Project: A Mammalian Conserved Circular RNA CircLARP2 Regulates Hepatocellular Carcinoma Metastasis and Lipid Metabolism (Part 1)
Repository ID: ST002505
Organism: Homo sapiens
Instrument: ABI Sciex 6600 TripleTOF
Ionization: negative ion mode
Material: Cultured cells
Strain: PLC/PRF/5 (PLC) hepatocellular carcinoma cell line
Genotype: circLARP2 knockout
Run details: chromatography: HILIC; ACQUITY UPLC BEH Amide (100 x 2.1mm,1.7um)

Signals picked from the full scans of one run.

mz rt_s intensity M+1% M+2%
891.5896 628 3.5e5 - -
888.6477 629 7.7e5 - -
1572.1606 629 5.9e5 85 -
1632.1459 629 5.8e5 101 -
1534.1345 630 8.8e5 - -
794.5516 630 6.6e5 - -
826.6006 631 6.7e5 - -
714.5478 631 4.6e5 - -
807.0046 632 5.9e5 - -
745.5056 633 1.2e6 - -
201.2717 633 4.5e5 - -
281.2491 634 9.0e5 - -
1459.0946 635 6.1e5 - -
1484.1100 637 7.6e5 61 -
1614.1722 637 6.7e5 - -
1548.1327 637 1.2e6 89 -
800.5840 637 8.2e5 - -
1640.1917 637 8.1e5 95 -
1537.1470 637 4.6e5 - -
701.5157 638 6.4e5 58 -
1600.1854 638 4.3e5 94 -
900.5890 640 5.7e5 - -
1684.1762 640 4.3e5 113 -
1342.0923 640 4.3e5 - -
1624.2076 640 3.5e5 106 -
868.6102 641 4.7e5 67 -
1526.1187 641 4.6e5 124 -
906.6268 642 9.3e5 61 -
830.1819 642 8.1e5 - -
820.5646 642 5.1e5 58 -
1329.0599 642 3.6e5 - -
716.5629 643 1.1e6 - -
1343.0967 643 3.2e5 - -
572.4840 644 4.6e5 - -
1534.1273 645 9.9e5 99 70
1560.1429 645 6.6e5 117 -
873.5692 645 5.0e5 - -
1523.1309 645 3.6e5 - -
650.4992 645 3.3e5 - -
826.6005 646 1.1e6 49 -
901.5834 646 7.4e5 50 -
1658.1613 646 2.7e5 - -
1588.1760 646 1.8e5 - -
842.5371 646 1.7e5 - -
932.6417 647 6.5e5 52 -
852.6145 647 5.7e5 - -
1508.1078 647 4.6e5 107 -
1648.1953 647 4.3e5 92 -
742.5774 647 3.2e5 - -
673.5033 647 2.8e5 - -
930.5883 647 2.7e5 - -
1598.1806 647 2.0e5 117 -
1497.1131 647 2.0e5 - -
816.5179 648 6.9e5 39 -
1580.1749 648 4.7e5 - -
888.6153 648 3.9e5 - -
803.5674 648 3.6e5 - -
1622.1759 648 2.9e5 78 -
860.5673 648 2.9e5 78 -
1642.2050 649 4.1e5 111 81
660.4991 650 6.3e5 33 -
1675.1814 650 5.4e5 96 45
1604.1879 650 5.2e5 98 52
1511.1262 650 3.8e5 - -
924.5970 650 3.7e5 - -
789.6198 650 3.5e5 62 -
842.6252 651 5.4e5 - -
957.5715 651 5.1e5 48 -
753.5642 651 3.7e5 - -
830.1384 651 2.0e5 - -
1567.1588 651 1.7e5 - -
886.5814 652 4.4e5 53 -
1467.0675 652 2.0e5 - -
1498.1240 652 1.6e5 - -
1442.0628 653 4.7e5 84 -
1608.1193 653 4.2e5 48 -
1464.1029 653 3.5e5 81 -
562.5223 653 2.8e5 - -
1607.1139 653 2.6e5 - -
878.5881 653 2.2e5 - -
853.6485 654 1.2e6 51 -
726.5917 654 9.2e5 59 -
716.1586 654 8.7e5 48 -
846.4838 654 7.5e5 - -
1456.0470 654 5.1e5 65 -
1468.0811 654 3.3e5 - -
730.5388 654 2.6e5 - -
842.5899 655 6.7e5 75 -
1506.0711 655 3.2e5 106 -
1404.0468 655 2.5e5 - -
756.5496 655 2.3e5 - -
841.5774 655 1.6e5 - -
281.2494 656 6.5e5 - -
1531.1458 656 2.8e5 - -
1526.1202 657 4.6e5 85 -
896.4986 657 4.1e5 - -
1454.0625 657 3.6e5 - -
877.5831 657 3.3e5 - -
1493.0846 657 1.9e5 - -
1552.1377 657 1.2e6 92 55
1540.1414 657 7.0e5 128 39
800.5844 657 6.1e5 50 -
255.2334 657 1.8e5 - -
766.1461 658 7.4e5 56 -
766.9152 658 5.8e5 52 -
1560.1094 658 4.7e5 88 -
303.2341 658 2.4e5 - -
1508.0745 658 2.4e5 - -
742.8986 659 6.6e5 48 -
1530.1436 659 6.1e5 - -
1538.1306 659 5.1e5 - -
743.1676 659 4.3e5 - -
1469.0845 659 3.5e5 - -
1532.0743 659 3.3e5 - -
1586.1587 659 3.0e5 117 -
217.8264 659 2.8e5 - -
742.9374 659 2.8e5 - -
1562.1584 660 5.3e5 - -
1480.1353 660 4.1e5 71 -
367.3589 660 3.4e5 - -
762.1746 660 3.1e5 - -
1516.1378 661 8.1e5 80 -
906.6278 661 7.4e5 54 -
872.4989 661 4.4e5 58 -
231.9318 661 3.5e5 - -
780.5937 662 3.4e5 - -
1476.0068 662 2.5e5 - -
880.6093 663 8.8e5 63 -
873.6744 663 7.4e5 58 -
1555.1507 663 5.1e5 53 -
1476.5049 663 2.2e5 - -
1506.1529 664 9.6e5 74 -
653.4962 664 3.9e5 - -
1626.9538 664 3.4e5 82 -
789.1735 664 2.8e5 - -
796.5884 665 1.1e6 - -
729.5096 665 2.7e5 - -
924.6002 665 2.3e5 - -
1558.1850 666 1.1e6 75 -
1588.1967 666 9.7e5 87 -
1600.1911 666 6.5e5 96 62
1253.7607 666 4.1e5 60 -
1610.2138 666 3.8e5 - -
1379.8445 666 3.8e5 77 -
918.5415 666 3.3e5 - -
688.5308 666 3.0e5 53 -
1630.1954 666 2.9e5 67 -
1612.2092 666 2.3e5 - -
1508.1670 667 1.1e6 89 -
704.5264 667 9.3e5 51 -
886.5823 667 7.1e5 43 -
884.6328 667 4.8e5 - -
788.9774 667 4.4e5 - -
1582.1810 667 2.5e5 113 -
883.5882 667 1.5e5 - -
538.5219 668 1.2e6 37 -
847.6589 668 3.3e5 - -
1614.2085 668 2.1e5 - -
892.6456 669 9.2e5 54 -
1548.1457 669 8.0e5 100 -
1539.1816 669 7.7e5 - -
1574.1674 669 6.8e5 110 62
1544.1494 669 6.6e5 85 58
912.5980 669 3.7e5 - -
1584.1962 669 3.4e5 90 -
852.6146 669 2.6e5 - -
1235.8037 670 9.2e5 85 32
1551.0930 670 6.4e5 - -
832.5681 670 4.9e5 70 -
1592.2078 670 4.4e5 69 -
1463.1263 670 3.9e5 55 -
464.3161 670 1.7e5 - -
1484.1660 671 5.3e5 69 -
1615.2122 671 2.7e5 - -
1489.1456 672 7.3e5 65 -
882.5858 672 2.8e5 - -
1444.1149 672 2.7e5 127 -
233.1551 672 1.3e5 - -
1560.1991 673 1.0e6 86 -
1590.2108 673 9.6e5 88 -
841.6516 673 8.8e5 52 -
1498.1510 673 4.8e5 - -
1578.1785 673 2.6e5 - -
1603.2035 673 2.5e5 - -
1468.0959 674 1.7e5 - -
217.8278 675 1.7e5 - -
1604.1897 676 5.3e5 125 53
915.6005 676 5.1e5 - -
596.4747 676 4.6e5 41 -
1050.6799 676 3.5e5 86 -
1577.1933 676 3.0e5 - -
1476.1428 676 2.5e5 85 -
791.0219 677 8.5e5 45 -
1497.1475 677 7.0e5 - -
1499.1630 677 1.6e5 - -
828.6165 678 7.9e5 50 -
920.5575 678 5.1e5 60 -
926.5760 678 2.7e5 - -
1547.1651 678 2.2e5 - -
1523.1639 679 1.0e6 55 24
1150.7498 679 8.1e5 75 28
1630.2046 679 3.1e5 87 -
929.6169 679 2.3e5 - -
1024.6648 679 1.8e5 - -
1548.1793 680 4.4e5 87 99
550.5232 680 4.0e5 - -
816.1900 680 2.1e5 - -
916.6062 680 1.9e5 - -
1586.2171 681 5.3e5 95 -
811.5319 681 2.6e5 - -
781.5990 681 2.5e5 - -
578.5177 681 2.4e5 - -
817.0486 681 1.9e5 - -
893.6490 681 1.8e5 - -
845.5591 681 1.5e5 - -
686.5155 681 1.4e5 - -
1553.1915 681 1.3e5 - -
203.0601 681 1.2e5 - -
1124.7354 682 6.5e5 72 29
704.5258 682 5.6e5 51 -
1612.2315 682 3.4e5 95 -
1217.7920 682 3.4e5 84 -
908.6001 682 2.0e5 - -
762.5442 683 6.1e5 62 -
716.5626 683 5.1e5 37 -
876.6169 683 2.6e5 51 -
854.6324 683 2.3e5 - -
1516.1561 683 2.0e5 - -
904.6047 683 1.9e5 - -
1171.7866 683 1.4e5 - -
810.6065 683 1.3e5 - -
1466.9146 684 9.3e5 66 40
959.5297 684 5.8e5 107 -
538.5226 684 3.3e5 37 -
249.9784 684 1.3e5 - -
1566.1812 684 1.1e5 - -
891.5990 685 9.1e5 57 15
836.5445 685 6.7e5 43 -
932.6420 685 6.0e5 51 -
826.6003 685 5.9e5 59 -
1440.8975 685 4.8e5 74 43
828.5757 685 4.1e5 51 -
231.9320 685 3.9e5 - -
860.5452 685 3.4e5 51 -
742.5057 685 3.4e5 - -
1420.1148 685 3.0e5 66 -
1541.1684 685 2.7e5 36 -
1444.0856 685 1.9e5 - -
891.6841 685 1.8e5 - -
1191.7786 685 1.5e5 - -
872.5674 685 1.5e5 - -
1472.1512 686 9.1e5 84 45
1376.0510 686 2.8e5 128 -
1494.0953 686 1.9e5 138 -
906.6270 687 4.6e5 70 -
836.5074 687 3.1e5 - -
265.1487 687 1.1e5 - -
1176.7673 688 8.5e5 84 27
1424.0518 688 7.3e5 94 56
1470.0971 688 5.9e5 98 -
801.5754 688 3.4e5 - -
1445.0985 688 1.9e5 - -
852.6148 688 1.8e5 - -
255.2334 688 1.5e5 - -
236.1057 688 1.3e5 - -
1130.7623 688 1.2e5 - -
1432.0800 689 1.1e6 90 44
700.1778 689 9.1e5 43 -
830.4908 689 8.8e5 51 -
796.5868 689 4.6e5 53 -
1486.1275 689 1.9e5 82 -
824.5440 689 1.6e5 - -
743.5806 689 1.6e5 - -
784.4927 689 1.5e5 - -
622.5447 689 1.2e5 - -
701.8707 689 4.7e5 - -
1512.1392 689 4.7e5 93 -
798.5310 689 4.6e5 49 -
844.6500 689 1.9e5 - -
701.2129 689 1.9e5 - -
890.6330 690 8.1e5 48 -
281.2495 690 8.1e5 23 -
1458.0988 690 6.6e5 77 70
436.2844 690 3.1e5 - -
750.9187 690 3.0e5 - -
1474.0638 690 2.6e5 105 83
1435.1333 690 2.6e5 92 -
1499.1638 690 2.6e5 60 -
880.5058 690 2.4e5 - -
1520.1255 690 1.6e5 128 -
1509.1232 690 1.5e5 - -
418.2737 690 1.5e5 - -
1502.0946 691 7.1e5 72 -
718.5781 691 6.9e5 41 -
789.5542 691 5.0e5 - -
1450.0653 691 2.9e5 67 -
750.1575 691 2.4e5 - -
293.1768 691 2.1e5 - -
217.8200 691 1.7e5 - -
1478.9155 692 4.2e5 69 -
1367.8465 692 2.8e5 89 -
464.3162 692 1.6e5 - -
782.6070 692 1.4e5 - -
864.6153 693 8.4e5 53 -
844.5507 693 5.3e5 57 -
934.6582 693 5.2e5 58 -
1528.1147 693 3.1e5 103 46
810.6071 693 1.7e5 - -
840.5768 693 1.2e5 - -
1538.1552 694 6.0e5 73 75
1462.1273 694 5.7e5 93 52
878.6315 694 3.8e5 42 -
765.5631 694 3.0e5 - -
856.5051 694 2.8e5 - -
1460.1446 694 2.7e5 - -
1556.1402 694 2.6e5 88 -
744.5931 694 1.9e5 - -
203.0601 694 1.3e5 - -
1564.1724 695 3.7e5 110 -
1485.1730 695 3.3e5 - -
896.6407 695 2.3e5 - -
820.5911 695 1.9e5 - -
704.5502 696 9.4e5 36 -
874.5816 696 5.8e5 57 -
943.6303 696 2.8e5 - -
1487.1774 696 2.2e5 - -
968.5873 696 1.9e5 - -
1594.2063 697 8.2e5 97 51
916.6767 697 5.1e5 52 -
897.6375 697 4.8e5 51 -
942.6916 697 4.5e5 64 -
1605.2221 697 3.8e5 - -
1578.2076 697 2.8e5 - -
1492.1623 697 2.1e5 - -
1617.2558 699 8.6e5 105 52
1541.1772 699 4.1e5 50 -
834.0779 699 3.7e5 - -
946.5894 699 2.3e5 - -
1484.9216 699 2.2e5 86 -
916.5703 699 1.8e5 - -
1591.2356 700 9.9e5 105 57
1516.1669 700 6.8e5 59 40
1491.1581 700 5.4e5 - -
1714.2276 700 3.9e5 - -
1590.2038 700 3.8e5 - -
1566.1900 700 3.1e5 - -
872.6259 700 2.4e5 - -
1688.2098 701 5.5e5 104 54
742.5779 701 4.6e5 - -
1249.8210 701 2.9e5 83 -
1630.2305 701 2.2e5 - -
1606.2278 701 2.2e5 - -
1672.2536 702 9.5e5 95 57
962.5704 702 5.3e5 - -
892.6450 702 5.3e5 78 -
1604.2215 702 3.3e5 - -
217.8181 702 2.3e5 - -
854.6287 702 1.8e5 - -
903.6090 702 1.4e5 - -
833.0653 703 1.1e6 - -
832.1900 703 8.6e5 50 -
859.0950 703 3.8e5 54 -
849.6002 703 3.7e5 - -
1567.2090 703 3.3e5 53 -
208.2792 703 1.2e5 - -
822.5833 704 6.3e5 47 40
1715.2258 704 3.4e5 67 -
834.0341 704 2.8e5 - -
845.5986 704 2.6e5 - -
688.5305 705 1.1e6 52 -
1014.7126 705 1.0e6 86 42
1669.2879 705 4.6e5 112 57
968.7056 705 3.2e5 - -
866.6297 706 1.2e6 49 -
818.5762 706 8.9e5 46 -
568.5328 706 6.2e5 40 -
882.6243 706 5.2e5 58 -
1205.7923 706 3.3e5 - -
963.5716 706 2.6e5 - -
598.5439 706 1.8e5 - -
923.6517 707 8.7e5 57 17
1582.1828 707 6.7e5 87 49
782.6098 707 2.8e5 50 -
942.6922 707 2.2e5 - -
1556.1692 708 1.1e6 86 54
988.6994 708 6.0e5 - -
1579.2155 708 3.9e5 92 -
943.6316 709 2.8e5 - -
898.5154 709 2.7e5 - -
968.5873 709 2.7e5 57 -
1553.2017 709 2.6e5 101 -
1502.1560 709 1.7e5 113 -
985.6204 709 1.5e5 - -
1609.2097 709 1.2e5 - -
1641.3083 709 9.8e4 - -
806.5361 709 9.7e4 - -
897.6366 710 6.9e5 63 -
934.6592 710 2.3e5 - -
748.5296 710 1.4e5 - -
828.6175 711 9.5e5 - -
